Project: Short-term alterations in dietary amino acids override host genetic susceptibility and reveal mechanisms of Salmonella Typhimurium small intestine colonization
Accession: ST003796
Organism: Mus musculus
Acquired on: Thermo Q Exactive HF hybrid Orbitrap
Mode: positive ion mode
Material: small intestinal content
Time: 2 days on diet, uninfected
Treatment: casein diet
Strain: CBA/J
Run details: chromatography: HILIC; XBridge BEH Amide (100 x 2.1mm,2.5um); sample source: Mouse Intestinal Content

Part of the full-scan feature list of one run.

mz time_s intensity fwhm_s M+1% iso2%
491.1885 167 5.5e5 10 - -
373.2079 167 7.3e5 6 - -
553.2940 169 5.3e5 10 - -
253.1065 169 9.2e5 10 12 5
344.2065 170 5.6e5 9 - -
494.2841 172 1.4e6 11 17 -
376.2226 173 1.0e6 14 - -
176.0740 173 9.3e5 6 - -
578.3038 173 7.1e5 13 - -
582.3282 175 8.9e5 10 - -
558.3859 175 7.3e5 12 28 -
302.1960 176 1.3e6 7 - -
412.2228 178 7.0e5 8 27 -
441.3069 178 2.4e6 9 25 -
410.2107 178 6.4e5 11 - -
92.0372 179 8.8e5 15 - -
473.2791 179 1.3e6 10 - -
429.3070 179 1.4e6 18 - -
83.0608 179 6.3e5 9 - -
417.2341 180 2.0e6 7 20 -
74.0964 181 1.8e6 3 - -
126.0219 182 1.4e6 6 - -
533.3491 182 1.8e6 9 30 -
1049.6198 182 1.5e6 15 - -
533.2944 182 7.7e5 18 29 -
1041.1050 182 6.9e5 13 - -
530.2188 182 6.6e5 18 - -
536.4591 182 6.0e5 18 - -
133.3307 182 9.7e5 18 - -
516.3171 183 5.3e5 9 - -
1048.6165 183 2.7e6 16 - -
559.3406 183 7.3e5 16 - -
515.2867 183 2.2e6 18 - -
782.9591 183 9.7e5 5 52 -
1040.1028 183 8.5e5 13 - -
114.6190 183 8.0e5 15 - -
536.3244 184 3.4e6 17 - -
500.2945 184 1.5e6 17 - -
1032.0910 184 6.6e5 8 43 -
133.3291 184 1.7e6 19 - -
497.3043 184 1.1e6 17 33 -
438.2386 184 1.4e6 21 - -
74.0964 185 1.6e6 3 - -
794.4617 185 6.4e5 7 - -
537.3274 185 6.0e5 17 19 -
774.4459 185 7.1e5 7 51 -
280.1735 186 1.8e6 8 - -
445.3020 186 6.8e5 10 - -
120.0807 186 7.5e5 8 - -
116.0705 186 6.2e5 25 - -
500.2839 186 1.3e6 17 - -
873.4341 187 9.4e5 6 52 -
1040.6045 187 1.0e6 14 47 -
74.0964 187 1.7e6 2 - -
496.2724 187 1.0e6 18 - -
126.0219 188 1.4e6 2 - -
463.2704 188 1.3e6 18 20 -
138.0492 188 2.8e6 3 4 -
653.3406 188 1.5e6 7 29 -
359.1462 188 9.4e5 13 - -
138.0428 189 9.0e5 8 - -
126.0219 189 1.4e6 5 - -
773.9440 189 7.5e5 4 - -
229.1183 189 1.4e6 6 14 -
533.3492 190 2.0e6 5 - -
1029.5743 190 2.4e6 16 59 -
760.4772 190 1.9e6 11 - -
782.4575 190 9.9e5 14 - -
118.1225 190 1.2e6 3 10 -
92.0372 190 8.5e5 13 - -
516.2801 190 6.3e5 1 - -
533.3492 192 1.4e6 6 - -
761.4806 192 8.4e5 11 34 -
279.0797 192 6.1e5 17 18 -
645.3966 193 6.6e5 12 - -
514.3598 193 1.4e6 12 29 -
530.3148 193 6.6e5 17 - -
407.2386 193 1.6e6 11 - -
120.1018 193 1.0e6 17 - -
362.2108 194 1.6e6 14 - -
381.2242 194 1.2e6 9 - -
118.1225 194 1.1e6 4 11 -
139.0502 195 5.4e5 6 - -
722.4807 195 8.5e5 13 - -
86.0968 196 6.0e5 12 - -
547.3408 196 1.9e6 17 33 -
120.1018 196 1.2e6 3 - -
313.1544 197 1.8e6 9 24 -
321.1113 197 1.2e6 5 18 5
203.1026 198 1.3e6 6 11 -
478.2759 198 6.0e5 9 - -
74.0964 198 2.8e6 19 - -
401.2757 198 6.8e5 17 - -
458.2018 199 1.0e6 7 26 -
604.3702 199 7.3e5 11 - -
120.1019 199 1.4e6 3 - -
92.0372 199 7.7e5 2 10 -
120.1018 200 1.4e6 2 - -
512.2676 200 2.5e6 14 - -
378.2385 200 1.5e6 20 23 -
92.0372 201 7.2e5 4 - -
136.0618 201 7.3e5 9 - -
1027.5588 202 6.1e5 17 60 -
120.1018 202 1.5e6 3 - -
318.1811 203 3.1e6 9 20 -
459.3174 203 6.1e5 11 - -
482.2840 204 2.3e6 34 12 -
513.2709 204 8.0e5 14 - -
392.1482 205 1.5e6 6 - -
343.2418 205 5.6e5 19 - -
120.1018 206 1.6e6 2 7 -
408.2491 206 5.6e5 8 25 -
342.2385 206 2.6e6 19 - -
415.2912 206 1.4e6 19 25 -
138.0491 206 9.2e5 6 - -
449.2757 206 6.8e5 9 - -
302.1959 206 5.4e5 6 - -
771.3814 207 2.4e6 12 - -
447.2633 207 6.2e5 8 - -
330.2384 208 3.8e6 7 - -
74.0964 208 2.1e6 2 - -
166.0723 208 5.4e5 5 - -
772.3843 208 1.1e6 10 27 -
768.3843 208 6.0e5 7 - -
331.2417 209 6.9e5 6 - -
561.3562 209 6.7e5 7 - -
279.1701 209 3.2e6 12 18 -
74.0963 209 1.5e6 3 - -
533.3443 210 1.9e6 4 32 -
534.3039 210 8.6e5 3 - -
133.3290 211 3.2e6 3 - -
133.3296 212 3.9e6 1 - -
105.0699 212 6.7e5 3 - -
209.1324 214 1.9e6 5 - -
533.3764 214 8.5e5 2 - -
794.4613 214 6.7e5 9 - -
516.3170 214 5.4e5 8 - -
209.1324 214 2.6e6 3 - -
533.2744 215 6.4e5 2 - -
1032.0911 215 1.6e6 10 - -
126.0219 215 1.5e6 5 - -
534.3588 215 6.7e5 5 - -
155.0854 215 7.9e5 3 - -
157.1012 216 1.0e6 8 - -
533.4193 216 5.5e5 3 - -
533.2805 217 1.1e6 9 24 -
533.2612 217 6.5e5 4 - -
155.0854 217 6.0e5 1 - -
126.0218 217 1.3e6 1 - -
516.3209 217 6.9e5 8 - -
1041.6056 217 1.8e6 13 - -
209.1324 218 2.6e6 12 - -
533.3696 218 1.2e6 4 28 -
533.2725 218 1.0e6 2 26 -
169.1011 218 7.2e5 13 - -
533.0939 218 6.3e5 16 - -
516.3207 218 6.1e5 2 - -
115.0541 218 5.8e5 12 - -
536.4590 218 1.9e6 19 - -
199.1481 218 1.2e6 13 - -
183.1168 218 1.1e6 17 - -
91.0545 218 9.2e5 18 - -
464.2735 218 9.0e5 19 17 -
1042.1059 218 8.9e5 3 - -
530.2052 218 7.6e5 18 - -
533.2390 218 7.0e5 4 - -
534.3519 218 1.3e6 2 - -
141.0698 218 9.4e5 5 - -
128.0619 218 8.5e5 16 - -
126.0218 219 1.4e6 2 - -
533.3836 219 6.7e5 7 - -
738.3084 220 5.4e5 7 - -
185.1324 220 7.4e5 11 - -
464.2630 220 8.6e5 18 - -
537.3271 221 1.8e6 17 - -
534.3518 221 1.6e6 3 - -
533.5520 221 6.0e5 16 - -
1040.6044 221 3.7e6 15 78 -
516.2759 221 6.1e5 14 - -
533.3626 221 1.6e6 8 - -
534.2972 221 6.2e5 5 - -
1049.1177 222 2.7e6 14 - -
500.2944 222 2.5e6 19 - -
1034.5929 222 4.0e6 17 34 -
133.5814 222 8.2e5 18 - -
119.0854 222 7.2e5 17 - -
114.6202 222 6.6e5 12 - -
131.0855 222 5.6e5 17 - -
500.2838 222 2.5e6 18 29 -
129.0697 222 6.6e5 17 - -
211.1480 222 5.5e5 10 - -
263.1422 223 1.8e6 10 17 -
157.1012 223 1.3e6 8 - -
559.3403 223 1.2e6 17 - -
515.3157 223 1.1e6 14 - -
533.1001 223 5.4e5 8 - -
1040.1029 223 3.7e6 14 - -
114.6189 223 2.1e6 17 - -
530.2187 223 2.0e6 19 - -
133.5798 223 1.5e6 19 - -
